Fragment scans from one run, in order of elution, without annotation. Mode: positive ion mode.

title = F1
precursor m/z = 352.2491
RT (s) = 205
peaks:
(59.0612,4%), (74.0975,100%)
(149.0197,5%), (279.0955,2%)
(311.2185,4%), (335.2913,11%)
(335.3134,5%), (352.2440,55%)
END

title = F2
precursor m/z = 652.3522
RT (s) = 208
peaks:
(88.1120,12%), (261.1104,1%)
(262.1187,1%), (414.2683,1%)
(590.3666,1%), (592.1968,1%)
(635.3748,2%), (635.4102,1%)
(652.3521,100%)
END

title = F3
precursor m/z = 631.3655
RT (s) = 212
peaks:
(59.0618,3%), (101.1062,12%)
(219.1744,54%), (241.1049,3%)
(241.1224,3%), (301.1399,4%)
(353.1404,5%), (397.2982,7%)
(413.2531,2%), (413.2761,5%)
(532.2657,4%), (532.2869,6%)
(558.2725,6%), (631.3633,100%)
END

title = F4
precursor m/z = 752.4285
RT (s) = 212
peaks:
(59.0597,1%), (59.0638,1%)
(184.0741,1%), (316.0976,2%)
(534.2344,2%), (534.2686,5%)
(708.1534,3%), (735.5594,4%)
(752.4211,100%)
END

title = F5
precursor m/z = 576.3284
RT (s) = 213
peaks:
(119.0847,23%), (133.0634,4%)
(135.0799,2%), (149.0228,3%)
(237.1624,2%), (261.1159,3%)
(263.1200,5%), (279.1554,3%)
(280.1649,5%), (397.2024,10%)
(411.1806,3%), (515.2913,3%)
(517.3245,3%), (531.2742,94%)
(576.3314,100%)
END

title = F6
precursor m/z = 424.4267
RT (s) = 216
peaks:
(70.0667,8%), (88.1107,1%)
(89.0593,1%), (98.0969,1%)
(133.0866,2%), (149.0213,1%)
(195.1188,1%), (237.1477,1%)
(239.1481,8%), (323.2254,13%)
(336.3252,7%), (338.3417,9%)
(341.2396,1%), (364.2074,1%)
(364.2533,1%), (367.3700,5%)
(381.3840,28%), (383.2528,1%)
(389.2734,1%), (389.3512,1%)
(407.3353,7%), (424.4246,100%)
END

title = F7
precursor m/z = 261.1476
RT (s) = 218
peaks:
(95.0864,3%), (98.9753,100%)
(99.9782,33%), (140.0002,16%)
(141.0033,32%), (141.0378,7%)
(142.0799,5%), (158.9952,26%)
(159.0321,18%), (160.0005,31%)
(160.0300,3%), (160.0379,7%)
(185.1162,5%), (200.0213,13%)
(200.0572,4%), (201.0260,7%)
(201.0539,19%), (201.0719,10%)
(220.0230,6%), (220.1078,4%)
(226.1712,4%), (244.1199,7%)
END

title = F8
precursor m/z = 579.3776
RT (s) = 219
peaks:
(184.0724,3%), (301.1399,100%)
END

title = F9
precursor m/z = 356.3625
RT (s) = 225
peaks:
(57.0726,2%), (59.0627,54%)
(88.1111,5%), (109.1022,8%)
(145.0980,2%), (149.1260,9%)
(221.1629,2%), (249.1909,10%)
(253.1480,14%), (282.2715,5%)
(282.2821,5%), (297.2878,3%)
(298.3114,19%), (302.2877,4%)
(303.2664,2%), (303.2934,11%)
(339.2260,4%), (339.2780,4%)
(339.3239,42%), (339.3549,11%)
(356.3590,100%)
END

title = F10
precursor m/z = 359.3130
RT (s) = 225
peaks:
(59.0606,9%), (71.0869,4%)
(128.9505,15%), (157.0837,4%)
(234.9160,5%), (236.8985,8%)
(256.9668,11%), (258.9861,3%)
(267.2773,6%), (297.9939,6%)
(298.9449,6%), (298.9998,24%)
(301.1370,100%), (317.1667,3%)
(341.0215,26%), (341.3037,67%)
(341.3589,19%), (342.0962,97%)
(342.1620,13%), (342.2397,10%)
(342.3017,19%), (359.3104,86%)
END

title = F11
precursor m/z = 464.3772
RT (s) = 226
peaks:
(74.0968,16%), (86.0977,1%)
(124.9976,2%), (165.0823,1%)
(181.0230,2%), (181.0383,1%)
(184.0741,3%), (404.2763,1%)
(422.2688,2%), (423.3246,9%)
(447.2869,26%), (447.3496,1%)
(447.4033,1%), (464.3796,100%)
END

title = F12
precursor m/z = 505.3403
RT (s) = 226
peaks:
(59.0622,13%), (115.1194,1%)
(133.0648,1%), (134.0655,1%)
(177.1111,2%), (380.9192,3%)
(470.3432,3%), (488.2862,10%)
(488.3688,1%), (496.8689,6%)
(496.9100,1%), (505.3413,100%)
END

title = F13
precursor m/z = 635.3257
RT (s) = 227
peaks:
(163.1104,2%), (215.1363,1%)
(219.1743,4%), (223.0485,1%)
(241.1945,1%), (271.2054,1%)
(279.1158,1%), (335.1742,1%)
(361.0921,2%), (467.1360,6%)
(515.2953,1%), (523.2017,12%)
(575.3463,1%), (579.2652,18%)
(618.4139,1%), (635.3247,100%)
END

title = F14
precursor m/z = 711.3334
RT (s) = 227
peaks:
(59.0633,5%), (266.9757,5%)
(266.9872,9%), (321.2492,4%)
(321.3239,1%), (413.2617,3%)
(432.2501,2%), (433.3116,2%)
(583.0904,3%), (609.1407,8%)
(633.0940,3%), (649.7170,1%)
(651.2811,3%), (651.3383,1%)
(651.3558,5%), (651.3657,1%)
(667.2187,1%), (711.3351,100%)
END

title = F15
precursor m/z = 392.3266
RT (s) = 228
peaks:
(57.0718,2%), (71.0864,3%)
(113.1321,3%), (149.0225,100%)
(150.0257,50%), (167.0332,13%)
(168.0363,7%), (262.1513,2%)
(279.1593,4%), (280.1619,8%)
END

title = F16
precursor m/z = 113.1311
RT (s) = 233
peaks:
(54.9390,27%), (57.0353,55%)
(71.9414,100%), (80.0480,49%)
(85.0623,67%), (85.0799,17%)
(95.0620,53%), (96.0778,84%)
END

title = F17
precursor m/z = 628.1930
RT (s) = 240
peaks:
(149.0440,2%), (171.0776,3%)
(207.0342,5%), (223.0611,26%)
(266.9984,14%), (281.0506,18%)
(297.0825,9%), (324.9931,2%)
(341.0188,19%), (355.0680,81%)
(371.1006,100%), (429.0933,15%)
(445.1222,33%), (461.1822,3%)
(593.1614,11%), (611.1667,6%)
(611.2022,2%), (611.2816,8%)
(611.3110,6%), (628.1950,83%)
END

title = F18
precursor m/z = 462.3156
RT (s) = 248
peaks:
(59.0625,22%), (71.0628,3%)
(72.0643,3%), (88.1111,3%)
(147.0648,5%), (312.9942,3%)
(341.0212,16%), (367.3315,7%)
(420.2466,3%), (421.3018,3%)
(421.3230,2%), (427.2515,3%)
(429.0813,8%), (429.1119,5%)
(444.2521,2%), (444.3556,3%)
(444.3800,2%), (445.1182,24%)
(445.1449,6%), (445.2841,6%)
(445.3800,10%), (462.3123,100%)
END

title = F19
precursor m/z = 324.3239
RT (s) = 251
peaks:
(86.0951,1%), (149.0224,49%)
(205.0836,16%), (279.0902,2%)
(279.1576,33%), (282.1455,1%)
(307.2553,1%), (324.3257,100%)
END

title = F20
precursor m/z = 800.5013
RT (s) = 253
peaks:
(149.0210,9%), (150.0275,5%)
(167.0311,4%), (168.0350,2%)
(279.1606,5%), (280.1662,2%)
(391.2835,31%), (392.2885,53%)
(393.2911,29%), (409.2592,2%)
(409.3181,2%), (410.3497,2%)
(413.2653,8%), (414.2604,6%)
(429.2445,2%), (615.4965,3%)
(685.6107,6%), (738.1639,2%)
(782.5588,4%), (782.6190,3%)
(783.5810,2%), (800.5089,100%)
END

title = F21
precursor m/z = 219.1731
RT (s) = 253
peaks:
(54.9880,3%), (71.9521,2%)
(98.9742,81%), (99.9774,2%)
(105.0698,2%), (119.0850,6%)
(121.1006,3%), (133.1052,3%)
(144.0910,2%), (145.1073,3%)
(158.0148,2%), (158.9485,2%)
(158.9962,18%), (159.0299,28%)
(159.9948,2%), (160.1251,3%)
(161.0949,3%), (161.1099,2%)
(161.1355,4%), (187.1090,3%)
(203.1414,19%), (219.1736,100%)
END

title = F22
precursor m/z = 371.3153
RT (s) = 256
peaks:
(55.0528,3%), (57.0721,4%)
(59.0620,18%), (71.0889,4%)
(83.0515,2%), (101.0597,13%)
(111.0436,19%), (129.0543,61%)
(147.0634,21%), (166.9508,3%)
(223.1732,3%), (241.1837,20%)
(259.1903,24%), (268.2699,3%)
(268.9777,17%), (298.9944,2%)
(312.2811,2%), (326.3454,4%)
(354.3456,12%), (354.3841,2%)
(355.2231,3%), (371.3177,100%)
END

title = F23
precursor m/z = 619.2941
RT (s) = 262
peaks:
(88.1107,1%), (117.0094,1%)
(229.1075,1%), (305.0913,2%)
(361.1456,1%), (413.2535,1%)
(417.2027,1%), (443.2547,1%)
(489.3476,1%), (533.2064,2%)
(540.9551,1%), (557.0084,1%)
(558.8754,1%), (558.9005,1%)
(559.3059,2%), (559.3441,2%)
(559.4528,1%), (560.3191,5%)
(563.2324,3%), (589.2874,13%)
(601.1297,1%), (619.2964,100%)
END

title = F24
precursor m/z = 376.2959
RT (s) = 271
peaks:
(57.0726,1%), (83.0841,1%)
(137.0898,1%), (137.1336,1%)
(222.9082,1%), (227.1880,1%)
(256.9696,7%), (257.1342,1%)
(267.2652,4%), (267.2787,1%)
(285.2917,1%), (293.1966,1%)
(316.0063,1%), (331.0021,1%)
(341.1963,2%), (341.2318,2%)
(341.2642,4%), (341.3038,22%)
(359.2099,1%), (359.3174,18%)
(359.3704,1%), (376.2982,100%)
END

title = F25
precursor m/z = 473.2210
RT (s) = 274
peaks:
(147.0199,12%), (147.1160,3%)
(165.0300,5%), (210.9909,3%)
(229.0012,5%), (305.0333,6%)
(361.0960,13%), (417.1584,100%)
(473.2214,49%)
END

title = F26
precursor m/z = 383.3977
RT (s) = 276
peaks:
(81.0731,3%), (83.0889,2%)
(95.0825,3%), (157.1049,3%)
(256.9928,2%), (301.1402,100%)
(302.1533,2%), (309.3185,7%)
(323.2172,5%), (338.3389,8%)
(365.3109,3%), (365.3286,6%)
(366.3551,7%), (383.3949,58%)
END

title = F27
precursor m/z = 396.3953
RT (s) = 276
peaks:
(58.8897,3%), (59.0621,100%)
(338.3443,13%), (396.3947,91%)
END

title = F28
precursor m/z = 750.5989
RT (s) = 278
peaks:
(87.0563,4%), (129.1015,19%)
(130.0979,3%), (130.1095,3%)
(130.1556,2%), (130.1623,3%)
(184.0745,10%), (301.1416,3%)
(413.2643,100%), (609.7552,4%)
(621.2930,8%), (621.3400,4%)
(635.5872,4%), (643.2742,5%)
(644.2938,8%), (644.3124,3%)
(707.5148,3%), (750.6094,39%)
END

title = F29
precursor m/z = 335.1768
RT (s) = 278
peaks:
(57.0767,2%), (149.0286,3%)
(159.0793,3%), (159.0893,2%)
(213.1477,1%), (213.1591,2%)
(215.1429,11%), (223.0523,9%)
(225.0729,2%), (234.1232,2%)
(239.0893,1%), (243.1707,11%)
(252.1220,4%), (256.9681,5%)
(261.1135,2%), (271.2072,23%)
(277.1419,2%), (279.1162,16%)
(281.1317,3%), (283.1436,11%)
(318.2112,2%), (335.1797,100%)
END

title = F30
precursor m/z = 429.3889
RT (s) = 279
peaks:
(67.0567,6%), (81.0700,3%)
(109.1012,43%), (127.1116,11%)
(180.9941,3%), (383.3234,10%)
(383.3415,5%), (393.3748,41%)
(411.3815,100%), (412.3808,3%)
(429.3919,36%)
END

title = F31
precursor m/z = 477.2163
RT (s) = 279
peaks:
(159.0796,2%), (213.1631,3%)
(215.1420,12%), (223.0513,16%)
(243.1733,3%), (271.2050,19%)
(279.1139,27%), (297.1257,2%)
(305.0316,17%), (335.1776,53%)
(361.0971,37%), (417.1588,100%)
(477.2179,8%)
END

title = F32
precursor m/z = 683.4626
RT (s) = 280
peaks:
(59.0616,2%), (509.1817,2%)
(510.1922,8%), (511.1929,12%)
(566.2542,5%), (567.2524,13%)
(621.3152,4%), (622.3121,21%)
(623.3180,100%), (683.4611,38%)
END

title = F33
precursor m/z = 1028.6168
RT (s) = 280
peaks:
(391.2824,3%), (509.1851,4%)
(565.2422,7%), (621.3107,100%)
(638.3375,48%), (1028.6158,28%)
END

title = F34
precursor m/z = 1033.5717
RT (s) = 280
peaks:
(413.2656,36%), (643.2916,67%)
(1033.5730,100%)
END

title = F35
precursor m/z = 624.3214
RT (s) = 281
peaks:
(216.1444,1%), (223.0511,1%)
(224.0552,2%), (272.2098,1%)
(273.2111,1%), (280.1194,1%)
(281.1214,2%), (282.1242,1%)
(335.1796,1%), (336.1791,2%)
(337.1816,2%), (338.1864,1%)
(435.1601,1%), (454.1200,1%)
(455.1293,3%), (456.1334,3%)
(510.1845,2%), (511.1899,9%)
(512.1933,15%), (567.2575,4%)
(568.2554,15%), (624.3187,100%)
END

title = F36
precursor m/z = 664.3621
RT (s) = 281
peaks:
(59.0658,1%), (223.0520,9%)
(241.1967,3%), (272.2024,5%)
(279.1116,3%), (313.2793,3%)
(433.1696,6%), (509.1957,31%)
(510.1880,35%), (511.2078,4%)
(549.4861,71%), (549.5212,11%)
(566.2688,7%), (566.2939,7%)
(621.3218,27%), (622.2978,19%)
(622.3297,37%), (623.2985,18%)
(646.4695,7%), (647.3454,7%)
(664.3607,100%)
END

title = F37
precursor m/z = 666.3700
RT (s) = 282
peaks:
(335.1766,3%), (433.1536,2%)
(453.1210,3%), (509.1844,12%)
(565.2479,10%), (621.3098,100%)
(666.3671,85%)
END

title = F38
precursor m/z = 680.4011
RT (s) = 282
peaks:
(59.0630,48%), (60.0652,4%)
(279.1123,3%), (335.1771,4%)
(453.1226,5%), (509.1831,21%)
(565.2457,17%), (621.3099,100%)
(622.3189,9%), (678.2013,6%)
END

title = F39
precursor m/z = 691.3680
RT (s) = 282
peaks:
(71.0616,15%), (184.0750,1%)
(301.1357,3%), (301.1508,3%)
(312.2671,1%), (413.2643,16%)
(576.5103,8%), (576.5344,1%)
(576.5474,1%), (631.3354,1%)
(691.3619,100%)
END

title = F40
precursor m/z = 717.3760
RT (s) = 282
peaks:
(97.0758,29%), (184.0724,11%)
(453.2744,1%), (464.9186,1%)
(602.4905,1%), (602.5214,7%)
(621.3040,5%), (644.2867,5%)
(644.3115,3%), (659.2589,4%)
(659.2881,1%), (682.4958,1%)
(699.2299,4%), (717.3810,100%)
END

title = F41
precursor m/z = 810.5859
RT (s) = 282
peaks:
(184.0757,4%), (353.2526,6%)
(354.2513,4%), (355.2566,3%)
(355.2732,4%), (371.2645,5%)
(372.2512,4%), (373.2691,6%)
(389.2605,3%), (390.2734,5%)
(391.2830,10%), (621.3170,13%)
(625.5054,3%), (625.5381,6%)
(631.5118,4%), (638.3674,3%)
(643.2894,5%), (750.2655,7%)
(775.5516,10%), (792.6824,6%)
(793.2643,4%), (810.5952,100%)
END

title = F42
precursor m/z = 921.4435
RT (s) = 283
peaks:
(301.1403,18%), (643.2914,100%)
(921.4446,73%)
END

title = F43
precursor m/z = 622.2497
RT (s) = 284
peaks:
(215.1425,7%), (216.1456,6%)
(223.0513,21%), (224.0548,12%)
(241.0619,4%), (271.2058,14%)
(272.2090,17%), (279.1147,22%)
(280.1180,17%), (335.1772,20%)
(336.1809,24%), (397.0608,7%)
(398.0641,7%), (433.1538,8%)
(434.1583,10%), (453.1232,25%)
(454.1270,35%), (509.1853,56%)
(510.1884,100%), (565.2484,23%)
(566.2513,86%), (620.3325,6%)
END

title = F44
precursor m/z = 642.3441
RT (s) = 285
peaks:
(456.1318,3%), (511.1909,3%)
(512.1935,10%), (513.1964,10%)
(568.2573,6%), (569.2601,12%)
(624.3211,11%), (625.3232,100%)
(642.3469,26%)
END

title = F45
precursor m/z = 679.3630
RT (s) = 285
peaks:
(59.0628,23%), (335.1774,1%)
(453.1223,1%), (509.1869,3%)
(565.2499,2%), (621.3113,14%)
(677.2009,3%), (679.3633,100%)
END

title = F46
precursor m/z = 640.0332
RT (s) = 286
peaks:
(223.0525,4%), (224.0554,3%)
(271.2052,2%), (272.2095,3%)
(279.1154,4%), (280.1188,4%)
(335.1783,4%), (336.1821,5%)
(337.1847,3%), (453.1221,3%)
(454.1273,8%), (455.1292,5%)
(509.1862,7%), (510.1898,26%)
(511.1924,23%), (565.2469,2%)
(566.2526,17%), (567.2551,24%)
(621.3182,2%), (622.3141,46%)
(623.3171,100%)
END

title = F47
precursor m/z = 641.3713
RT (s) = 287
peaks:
(455.1290,3%), (456.1315,3%)
(510.1871,3%), (511.1935,11%)
(512.1961,15%), (567.2547,6%)
(568.2580,16%), (623.3181,10%)
(624.3209,100%)
END

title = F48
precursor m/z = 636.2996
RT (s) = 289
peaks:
(265.0947,5%), (321.1555,3%)
(337.1507,7%), (507.1682,3%)
(509.1787,3%), (565.2444,4%)
(619.2943,100%), (621.3223,16%)
END

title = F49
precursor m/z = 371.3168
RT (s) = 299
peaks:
(59.0638,100%), (69.0741,19%)
(101.0572,29%), (101.0633,10%)
(111.0467,47%), (129.0565,71%)
(147.0616,15%), (241.1772,17%)
(266.9650,5%), (266.9789,5%)
(268.9701,10%), (268.9832,29%)
(269.0052,16%), (353.3323,12%)
(353.3549,6%), (354.3306,36%)
(354.3705,12%)
END

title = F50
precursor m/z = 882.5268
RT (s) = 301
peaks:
(697.5168,88%), (882.5276,100%)
END

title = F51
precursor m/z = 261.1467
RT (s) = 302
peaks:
(98.9762,100%), (99.9673,8%)
(140.0019,67%), (141.0051,30%)
(158.9937,7%), (159.0014,14%)
(159.9911,15%), (160.0047,19%)
(160.0326,48%), (200.9917,16%)
(201.0647,11%)
END

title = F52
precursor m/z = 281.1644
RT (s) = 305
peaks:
(121.0280,4%), (122.0316,4%)
(123.0319,2%), (149.0227,65%)
(150.0256,85%), (151.0278,100%)
(205.0858,5%), (206.0910,9%)
(207.0918,17%), (281.1645,24%)
END

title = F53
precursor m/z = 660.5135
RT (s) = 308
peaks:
(184.0713,100%), (270.3142,4%)
(519.4337,3%), (643.4268,4%)
(660.5115,76%)
END

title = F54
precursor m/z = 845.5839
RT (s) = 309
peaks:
(184.0716,3%), (185.0748,1%)
(219.1713,1%), (413.2681,19%)
(455.3147,19%), (659.6006,1%)
(660.6042,7%), (688.3995,1%)
(748.5757,3%), (785.4335,1%)
(827.6356,1%), (845.5798,100%)
END

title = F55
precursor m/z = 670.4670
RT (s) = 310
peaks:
(119.0854,15%), (239.2370,11%)
(264.2714,4%), (367.2828,2%)
(385.2975,26%), (501.3582,16%)
(519.3500,10%), (519.3751,34%)
(653.3829,5%), (653.4490,100%)
(653.5360,2%)
END

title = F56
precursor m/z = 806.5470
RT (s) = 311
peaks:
(184.0711,4%), (207.9968,2%)
(262.2539,4%), (280.2647,1%)
(414.2705,2%), (416.2683,2%)
(528.5064,4%), (530.5158,1%)
(546.5245,7%), (599.5084,1%)
(603.5327,1%), (621.4802,2%)
(621.5325,1%), (676.4661,1%)
(691.6465,2%), (708.5316,1%)
(708.5784,33%), (726.5045,2%)
(726.5381,4%), (726.5866,12%)
(788.5371,3%), (806.5507,100%)
END

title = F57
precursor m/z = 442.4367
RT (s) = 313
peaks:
(59.0628,42%), (88.1118,3%)
(102.1336,1%), (407.3936,7%)
(425.3766,6%), (425.4059,6%)
(425.4213,2%), (442.4374,100%)
END

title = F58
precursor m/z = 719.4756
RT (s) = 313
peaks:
(184.0732,25%), (185.0784,2%)
(186.0842,2%), (219.1758,40%)
(282.2827,4%), (283.2751,2%)
(283.2938,3%), (301.1450,2%)
(339.2956,2%), (421.2737,2%)
(441.2985,14%), (441.3252,1%)
(496.2686,8%), (496.2843,9%)
(604.5035,4%), (604.5377,27%)
(604.5786,4%), (616.4078,5%)
(659.5339,2%), (702.4516,51%)
(702.5272,2%), (719.4681,100%)
END

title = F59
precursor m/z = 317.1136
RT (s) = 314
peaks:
(59.0635,3%), (88.1093,1%)
(98.9767,3%), (136.9269,3%)
(147.1157,2%), (151.1498,1%)
(187.1043,2%), (189.1330,3%)
(196.9076,2%), (210.9856,7%)
(256.9636,26%), (258.1028,2%)
(272.9914,4%), (282.1974,2%)
(282.2401,2%), (299.2202,1%)
(300.1556,4%), (317.1166,100%)
END

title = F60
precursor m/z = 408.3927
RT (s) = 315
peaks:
(71.0874,4%), (113.1335,4%)
(149.0226,100%), (167.0330,13%)
(261.1463,4%), (279.1615,10%)
(334.3074,2%), (357.7529,3%)
(391.2848,63%), (391.3684,3%)
(391.3805,2%), (408.3931,45%)
END

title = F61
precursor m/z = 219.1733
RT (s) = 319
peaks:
(54.9892,2%), (79.0548,2%)
(98.9750,61%), (107.0817,4%)
(119.0872,8%), (120.0895,2%)
(121.1055,1%), (129.0686,3%)
(131.0877,2%), (133.0994,4%)
(135.0048,4%), (139.9959,2%)
(145.0985,3%), (158.9950,6%)
(159.0036,2%), (159.0316,24%)
(161.1286,4%), (177.0569,2%)
(177.9871,3%), (187.1138,1%)
(203.1383,24%), (219.1731,100%)
END

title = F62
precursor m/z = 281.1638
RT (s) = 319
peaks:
(121.0280,4%), (122.0314,3%)
(123.0335,3%), (149.0222,58%)
(150.0253,69%), (151.0273,100%)
(205.0885,4%), (206.0871,7%)
(207.0936,18%), (281.1638,25%)
END

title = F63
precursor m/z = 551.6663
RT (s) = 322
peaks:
(59.0624,12%), (59.0888,1%)
(533.4987,4%), (551.6588,100%)
END

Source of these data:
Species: Mus musculus
Study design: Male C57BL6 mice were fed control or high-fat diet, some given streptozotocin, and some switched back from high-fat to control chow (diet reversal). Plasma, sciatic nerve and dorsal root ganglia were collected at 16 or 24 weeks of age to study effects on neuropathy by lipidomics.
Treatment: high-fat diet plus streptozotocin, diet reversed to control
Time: 24 weeks of age
Strain: C57BL/6
Material: sciatic nerve
Project: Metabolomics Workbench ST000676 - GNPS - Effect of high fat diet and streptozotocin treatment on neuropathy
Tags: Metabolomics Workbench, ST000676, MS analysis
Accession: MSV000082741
